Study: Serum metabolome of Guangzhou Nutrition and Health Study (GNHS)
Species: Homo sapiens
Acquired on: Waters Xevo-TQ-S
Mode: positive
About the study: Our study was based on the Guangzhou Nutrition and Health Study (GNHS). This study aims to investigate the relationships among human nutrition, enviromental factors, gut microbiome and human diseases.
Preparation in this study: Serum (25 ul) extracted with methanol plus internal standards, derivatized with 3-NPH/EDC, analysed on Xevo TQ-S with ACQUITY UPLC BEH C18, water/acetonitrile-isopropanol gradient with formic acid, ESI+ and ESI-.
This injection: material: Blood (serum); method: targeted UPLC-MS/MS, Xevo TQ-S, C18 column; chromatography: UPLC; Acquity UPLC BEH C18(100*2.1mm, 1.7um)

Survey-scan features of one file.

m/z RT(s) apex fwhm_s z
294.000 31 8.8e4 1 -
268.000 32 7.2e3 1 -
282.100 32 2.7e4 1 -
282.100 34 2.3e4 1 -
268.000 34 5.2e3 1 -
294.000 37 5.2e4 1 -
312.000 37 1.9e5 2 -
268.000 37 3.2e4 1 -
382.000 38 6.3e4 2 -
282.100 38 1.0e5 3 -
121.900 38 2.7e3 1 -
310.200 38 8.7e5 3 -
268.000 38 3.2e4 1 -
291.000 39 4.8e4 3 -
286.000 39 5.8e4 2 -
286.000 43 4.1e4 1 -
312.000 44 1.5e4 2 -
274.000 46 1.2e5 1 -
282.100 47 9.4e5 2 -
294.000 47 3.9e5 2 -
291.000 47 3.3e5 2 -
268.000 47 1.1e5 2 -
286.000 47 5.4e5 2 -
382.000 47 1.8e4 1 -
312.000 48 5.9e5 2 -
310.200 48 1.2e6 2 -
121.900 48 8.1e3 1 -
368.100 51 2.5e3 2 -
312.000 52 1.4e4 1 -
121.900 52 1.3e4 1 -
291.000 53 1.4e4 2 -
282.100 54 2.0e4 1 -
294.000 56 7.6e3 2 -
282.100 56 1.9e4 1 -
291.000 57 1.1e4 1 -
312.000 57 1.6e4 0 -
121.900 58 1.0e4 1 -
294.000 58 3.8e3 1 -
362.100 58 1.8e3 1 -
291.000 59 1.0e4 1 -
121.900 59 1.1e4 1 -
282.100 60 2.4e4 1 -
121.900 62 1.2e4 1 -
291.000 62 1.2e4 3 -
312.000 64 1.1e4 1 -
294.000 64 2.4e3 1 -
121.900 64 1.6e4 1 -
291.000 64 1.9e4 1 -
282.100 68 2.9e4 2 -
312.000 68 4.7e3 2 -
291.000 68 1.3e4 2 -
268.000 68 8.0e3 1 -
268.000 70 9.1e3 1 -
312.000 70 8.6e3 3 -
282.100 70 1.5e5 2 -
286.000 71 3.7e4 1 -
121.900 71 7.4e3 3 -
294.000 73 1.7e4 2 -
312.000 76 4.3e3 2 -
268.000 76 4.2e3 2 -
286.000 79 7.6e3 3 -
310.200 80 2.5e4 4 -
121.900 80 1.1e4 4 -
268.000 80 9.5e3 2 -
312.000 80 5.9e3 2 -
282.100 83 1.0e6 4 -
286.000 83 7.3e3 2 -
274.000 83 9.0e3 2 -
291.000 83 1.5e4 2 -
294.000 86 1.9e4 1 -
310.200 88 2.6e4 2 -
